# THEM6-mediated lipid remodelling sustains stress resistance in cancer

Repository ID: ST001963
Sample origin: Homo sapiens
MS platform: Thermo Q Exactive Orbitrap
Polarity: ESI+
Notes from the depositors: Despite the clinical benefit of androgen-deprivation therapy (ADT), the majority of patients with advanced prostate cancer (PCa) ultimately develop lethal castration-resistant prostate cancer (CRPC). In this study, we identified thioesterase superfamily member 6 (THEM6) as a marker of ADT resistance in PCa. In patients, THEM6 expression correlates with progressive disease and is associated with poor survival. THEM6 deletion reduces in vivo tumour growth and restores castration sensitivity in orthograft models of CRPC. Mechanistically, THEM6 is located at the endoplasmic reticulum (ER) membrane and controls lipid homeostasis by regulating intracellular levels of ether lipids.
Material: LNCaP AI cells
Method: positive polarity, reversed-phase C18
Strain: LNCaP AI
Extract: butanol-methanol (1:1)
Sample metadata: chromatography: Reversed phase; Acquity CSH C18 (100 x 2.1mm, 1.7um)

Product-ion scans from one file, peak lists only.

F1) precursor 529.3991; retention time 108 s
104.1071 [41]
184.0735 [100]
511.3896 [7]
529.3998 [20]

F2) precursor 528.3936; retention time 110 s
104.1071 [91]
184.0733 [100]
510.3802 [11]
528.3938 [30]

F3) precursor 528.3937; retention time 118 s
76.1093 [5]
104.1072 [86]
184.0735 [100]
444.4301 [6]
469.5443 [6]
510.3793 [7]
528.3946 [29]

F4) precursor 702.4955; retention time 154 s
68.8859 [69]
101.0546 [64]
140.0378 [72]
205.9830 [76]
306.0294 [100]
341.9693 [76]
401.7901 [95]
459.0033 [79]

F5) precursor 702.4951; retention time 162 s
186.8553 [64]
253.7293 [86]
474.5518 [71]
489.8235 [100]
568.0270 [81]
676.2460 [75]

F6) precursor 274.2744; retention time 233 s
90.2156 [1]
90.2522 [1]
92.3564 [1]
99.6652 [1]
169.6993 [1]
177.7097 [1]
231.2916 [1]
256.2635 [2]
274.2741 [100]

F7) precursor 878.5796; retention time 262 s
65.0044 [21]
84.8882 [21]
155.1411 [20]
232.9826 [21]
247.9855 [20]
287.0137 [22]
415.1735 [100]
471.2392 [78]
527.2963 [96]
532.0698 [22]
563.2245 [33]
619.2941 [27]
708.7640 [26]
859.1232 [27]

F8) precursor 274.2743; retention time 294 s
63.0592 [1]
175.1882 [1]
274.2742 [100]

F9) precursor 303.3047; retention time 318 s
57.8919 [8]
70.9972 [8]
108.0952 [8]
109.9924 [9]
164.9298 [11]
175.0513 [10]
303.3069 [100]

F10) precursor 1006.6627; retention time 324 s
321.1313 [26]
377.1960 [48]
415.1758 [53]
471.2385 [42]
487.1973 [91]
525.2510 [24]
527.3002 [21]
543.2609 [49]
563.2264 [20]
581.3094 [25]
599.3183 [57]
635.2498 [100]
653.2559 [63]
691.3043 [51]

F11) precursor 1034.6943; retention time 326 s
98.8745 [65]
144.8910 [82]
188.0770 [70]
318.7576 [80]
339.1418 [92]
469.9011 [69]
549.8439 [73]
791.6097 [83]
915.1176 [83]
1033.1595 [100]

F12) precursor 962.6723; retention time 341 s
85.0199 [62]
109.9197 [90]
268.7266 [73]
849.3892 [85]
901.2557 [100]
904.3575 [99]

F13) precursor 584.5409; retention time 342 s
61.0166 [3]
89.0600 [3]
99.0812 [3]
344.0124 [3]
525.3024 [4]
584.5399 [100]

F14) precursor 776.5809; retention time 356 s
184.0736 [100]
776.5802 [6]

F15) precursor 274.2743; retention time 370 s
124.5141 [1]
213.1344 [1]
272.4445 [1]
274.2743 [100]

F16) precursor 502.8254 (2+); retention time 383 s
88.1121 [16]
164.9298 [24]
266.8785 [13]
284.8888 [57]
306.8697 [15]
361.2729 [6]
368.8256 [31]
386.8370 [100]
404.8470 [74]

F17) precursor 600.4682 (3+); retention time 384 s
133.0857 [35]
143.9749 [5]
177.1133 [8]
250.2870 [6]
253.6622 [6]
284.8887 [9]
386.8390 [32]
388.2793 [9]
404.8472 [100]
415.2523 [53]
510.5442 [9]
600.4705 [9]
995.5045 [10]
1317.0214 [10]

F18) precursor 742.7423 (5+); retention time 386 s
326.8123 [6]
412.9394 [7]
528.7810 [54]
546.7879 [100]
644.7673 [32]
2713.5676 [10]

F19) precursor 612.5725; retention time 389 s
225.0049 [3]
263.0410 [3]
265.2823 [3]
612.5728 [100]

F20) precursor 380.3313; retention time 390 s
54.9172 [1]
116.8982 [1]
118.0745 [1]
171.0725 [2]
195.1223 [2]
380.3311 [100]

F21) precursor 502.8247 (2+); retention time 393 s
88.1122 [18]
164.9297 [24]
266.8777 [23]
284.8888 [55]
306.8712 [14]
368.8268 [25]
386.8367 [100]
404.8483 [87]

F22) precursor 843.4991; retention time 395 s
77.0069 [16]
86.0967 [22]
540.4736 [81]
554.9302 [17]
650.5389 [18]
664.4628 [90]
723.5358 [100]

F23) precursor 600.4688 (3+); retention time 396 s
133.0855 [30]
153.3521 [5]
156.7241 [4]
160.7580 [6]
177.1119 [10]
241.5944 [6]
386.8389 [25]
404.8482 [100]
415.2546 [58]
459.9473 [7]
600.4625 [9]
638.4422 [9]
649.2328 [7]
657.7071 [8]

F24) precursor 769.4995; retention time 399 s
102.0129 [17]
120.9658 [19]
176.7916 [17]
218.0984 [19]
245.1591 [14]
247.7682 [14]
270.0266 [15]
311.2587 [22]
339.2914 [33]
405.4404 [17]
431.2158 [100]
459.2465 [80]
535.8255 [18]
671.1789 [20]

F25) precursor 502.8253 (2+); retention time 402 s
88.1123 [7]
91.3671 [5]
164.9302 [22]
266.8789 [20]
284.8893 [60]
306.8688 [9]
368.8260 [23]
386.8376 [100]
404.8480 [92]
709.9148 [4]

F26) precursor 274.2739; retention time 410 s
256.2633 [1]
274.2740 [100]

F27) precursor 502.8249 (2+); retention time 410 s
88.1121 [27]
132.5770 [4]
164.9303 [29]
266.8788 [22]
284.8887 [64]
306.8701 [16]
368.8268 [23]
386.8360 [100]
403.1849 [4]
404.8482 [90]
553.0014 [4]

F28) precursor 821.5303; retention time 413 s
59.0496 [26]
108.9116 [25]
120.9664 [82]
149.8858 [20]
224.8093 [22]
287.2901 [24]
339.2898 [30]
385.2691 [33]
459.2493 [44]
483.2479 [100]
630.1144 [22]

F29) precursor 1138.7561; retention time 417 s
219.1748 [15]
225.8782 [4]
415.1794 [6]
563.2296 [100]
619.2922 [51]
675.3553 [65]
729.2971 [51]
731.4178 [67]
787.4780 [28]
843.5336 [19]
926.2136 [5]

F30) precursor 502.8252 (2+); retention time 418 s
88.1122 [19]
164.9307 [19]
266.8774 [24]
284.8885 [48]
306.8719 [7]
368.8267 [24]
382.8637 [4]
386.8372 [100]
404.8473 [80]
435.4845 [4]
699.6962 [5]

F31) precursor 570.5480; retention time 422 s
63.0601 [7]
81.0702 [10]
95.0854 [10]
331.2363 [8]
541.4190 [8]
570.5490 [100]

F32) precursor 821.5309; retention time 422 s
70.0618 [18]
73.8915 [15]
82.0219 [15]
96.9526 [16]
305.9846 [21]
339.2900 [31]
385.2671 [21]
459.2481 [100]
483.2464 [95]
750.5318 [23]
782.0427 [23]

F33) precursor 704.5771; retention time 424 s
184.0734 [100]

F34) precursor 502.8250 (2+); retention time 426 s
88.1122 [16]
91.3740 [11]
164.9300 [24]
266.8776 [19]
284.8886 [56]
288.8605 [5]
306.8702 [12]
368.8270 [30]
386.8369 [100]
404.8476 [71]

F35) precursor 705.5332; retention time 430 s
184.0735 [100]
185.0768 [23]
186.0780 [7]

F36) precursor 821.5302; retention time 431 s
318.7712 [11]
339.2892 [18]
385.2735 [18]
459.2462 [59]
470.1132 [10]
483.2491 [100]
665.7871 [12]

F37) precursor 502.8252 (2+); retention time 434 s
88.1121 [22]
91.3671 [14]
164.9298 [29]
266.8784 [23]
284.8887 [62]
306.8718 [14]
368.8271 [28]
386.8375 [100]
404.8477 [98]

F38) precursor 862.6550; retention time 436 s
88.1122 [100]
339.2879 [5]
409.4383 [4]
636.4660 [5]

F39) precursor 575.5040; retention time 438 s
56.9723 [9]
57.0703 [22]
81.0699 [19]
83.0856 [11]
95.0855 [24]
95.9456 [12]
97.1015 [22]
99.1298 [10]
109.1009 [14]
133.9603 [13]
530.7778 [14]
538.5031 [16]
575.5091 [100]

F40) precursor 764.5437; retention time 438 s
102.1276 [4]
184.0736 [17]
195.0031 [100]
570.5480 [12]
592.5296 [5]
764.5442 [7]

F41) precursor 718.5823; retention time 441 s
184.0735 [100]
538.5210 [6]

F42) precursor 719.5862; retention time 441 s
184.0736 [100]
185.0772 [14]
539.5229 [8]

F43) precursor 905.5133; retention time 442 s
147.9398 [6]
286.9897 [100]
307.8282 [7]
339.1445 [6]
828.0160 [7]
905.5098 [66]

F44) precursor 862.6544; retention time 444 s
88.1122 [100]
313.2731 [10]
314.2777 [10]
602.5201 [16]

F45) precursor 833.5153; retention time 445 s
59.0608 [15]
184.0733 [34]
283.0192 [100]
551.5042 [16]
833.5119 [9]

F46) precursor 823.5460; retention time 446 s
86.0961 [19]
110.8550 [15]
120.9663 [19]
161.1943 [15]
163.0944 [15]
247.2906 [15]
321.2739 [16]
365.3042 [26]
459.2475 [62]
485.2652 [66]
542.4920 [71]
636.9424 [18]
666.4797 [95]
725.5523 [100]

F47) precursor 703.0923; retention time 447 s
184.0734 [100]

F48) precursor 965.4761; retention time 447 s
94.0802 [9]
330.1227 [12]
402.6867 [11]
542.4940 [83]
666.4853 [100]
725.5500 [89]

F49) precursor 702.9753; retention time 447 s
184.0734 [100]

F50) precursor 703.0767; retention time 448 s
184.0734 [100]

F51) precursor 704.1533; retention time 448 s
184.0734 [100]
185.0769 [4]

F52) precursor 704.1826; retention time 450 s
184.0735 [100]
185.0770 [6]

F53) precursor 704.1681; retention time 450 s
184.0733 [100]
185.0768 [6]

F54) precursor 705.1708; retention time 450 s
184.0735 [100]
185.0770 [18]

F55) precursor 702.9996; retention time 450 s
184.0735 [100]

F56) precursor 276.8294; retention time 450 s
50.6189 [75]
52.6230 [65]
53.3895 [66]
85.3160 [76]
100.1525 [100]
110.4415 [79]
187.0604 [79]
226.7753 [74]

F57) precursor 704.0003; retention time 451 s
184.0734 [100]

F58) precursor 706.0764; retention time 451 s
184.0734 [100]
185.0769 [29]
186.0778 [14]

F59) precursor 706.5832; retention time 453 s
184.0734 [100]

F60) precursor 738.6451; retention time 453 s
184.0735 [100]

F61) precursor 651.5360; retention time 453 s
57.0701 [22]
95.0859 [31]
461.1638 [26]
491.2966 [25]
651.5305 [100]

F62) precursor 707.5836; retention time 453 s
184.0735 [100]
185.0770 [15]

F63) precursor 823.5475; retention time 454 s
58.0359 [15]
77.0070 [21]
143.9163 [18]
181.1118 [18]
239.0157 [18]
360.7261 [22]
363.9808 [18]
378.0399 [20]
459.2501 [74]
485.2622 [100]

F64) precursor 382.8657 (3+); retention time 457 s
142.9483 [6]
164.9301 [59]
262.9083 [15]
266.8784 [38]
284.8889 [100]

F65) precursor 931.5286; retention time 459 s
73.9304 [13]
83.9773 [12]
107.0517 [11]
112.0157 [11]
286.9911 [100]
332.8609 [13]
746.6311 [13]
931.5198 [74]

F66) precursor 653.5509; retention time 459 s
52.9436 [8]
57.0702 [18]
67.0544 [11]
71.0857 [14]
81.0701 [14]
86.0216 [9]
95.0861 [8]
133.1010 [11]
143.9536 [9]
237.2384 [9]
291.0393 [11]
322.9915 [11]
409.3859 [10]
653.5508 [100]

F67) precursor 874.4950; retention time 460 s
63.0783 [8]
86.0965 [14]
137.9971 [10]
146.9818 [41]
146.9926 [9]
242.9597 [9]
478.4978 [10]
549.4874 [14]
551.6093 [10]
571.4655 [39]
654.7403 [11]
695.4579 [59]
754.5340 [100]

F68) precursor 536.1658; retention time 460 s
73.0469 [9]
149.0452 [22]
167.0564 [13]
223.0639 [4]
281.0508 [23]
299.0619 [100]
344.9766 [11]
359.0273 [15]
415.0373 [31]
503.1087 [8]

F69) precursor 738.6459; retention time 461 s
184.0735 [100]

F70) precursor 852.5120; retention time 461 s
101.9948 [11]
116.0031 [11]
117.0090 [12]
146.9819 [63]
259.7373 [13]
343.3949 [13]
549.4805 [15]
571.4685 [52]
695.4549 [46]
754.5351 [100]

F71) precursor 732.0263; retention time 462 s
184.0735 [100]

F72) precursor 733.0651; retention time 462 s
184.0735 [100]
185.0769 [5]

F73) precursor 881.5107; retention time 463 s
70.0852 [7]
84.9290 [7]
106.9720 [6]
148.1360 [8]
177.2236 [9]
198.8862 [7]
286.9900 [100]
297.9668 [9]
496.1966 [9]
679.9133 [9]
881.5032 [50]

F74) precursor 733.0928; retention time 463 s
184.0734 [100]
185.0769 [4]

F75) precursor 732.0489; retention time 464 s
184.0735 [100]

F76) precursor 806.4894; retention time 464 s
184.0736 [63]
514.2263 [4]
623.4962 [4]
629.9770 [4]
719.4600 [100]
806.4988 [14]

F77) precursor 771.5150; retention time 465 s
184.0735 [45]
185.0770 [6]
195.0031 [100]
577.5197 [14]
599.5026 [7]
771.5109 [8]

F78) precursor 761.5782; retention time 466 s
184.0736 [100]
185.0771 [31]
186.0779 [20]
577.5198 [25]
761.5762 [4]

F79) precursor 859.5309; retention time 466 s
141.1348 [10]
184.0733 [96]
283.0191 [100]
339.1620 [12]
346.2550 [13]
521.3051 [11]
522.2190 [12]

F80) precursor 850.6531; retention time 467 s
63.0784 [5]
97.9671 [4]
102.1279 [100]
162.1116 [4]
181.8051 [4]
341.1387 [5]
460.2465 [5]
563.5132 [6]
577.5203 [9]
625.3162 [5]
700.0890 [5]

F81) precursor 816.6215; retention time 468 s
184.0734 [100]
758.5692 [6]

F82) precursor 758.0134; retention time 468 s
184.0733 [100]

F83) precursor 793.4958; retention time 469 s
63.9031 [10]
108.9045 [10]
184.0733 [96]
198.9749 [70]
329.9445 [13]
652.5261 [50]
793.4991 [100]

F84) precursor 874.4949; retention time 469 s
80.9583 [10]
86.0965 [16]
108.0497 [10]
146.9824 [42]
298.9210 [12]
361.8374 [11]
447.5045 [12]
464.4675 [13]
545.7095 [11]
571.4716 [85]
695.4617 [60]
754.5285 [100]

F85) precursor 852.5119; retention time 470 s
68.0901 [13]
146.9818 [67]
533.3001 [19]
571.4689 [100]
695.4599 [57]
754.5309 [94]

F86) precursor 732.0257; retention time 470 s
184.0734 [100]

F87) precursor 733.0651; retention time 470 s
184.0734 [100]
185.0768 [5]

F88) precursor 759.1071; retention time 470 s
184.0735 [100]
185.0770 [5]

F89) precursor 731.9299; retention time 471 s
184.0734 [100]

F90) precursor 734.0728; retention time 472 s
184.0734 [100]
185.0769 [16]

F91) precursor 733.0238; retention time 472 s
184.0734 [100]
185.0769 [4]
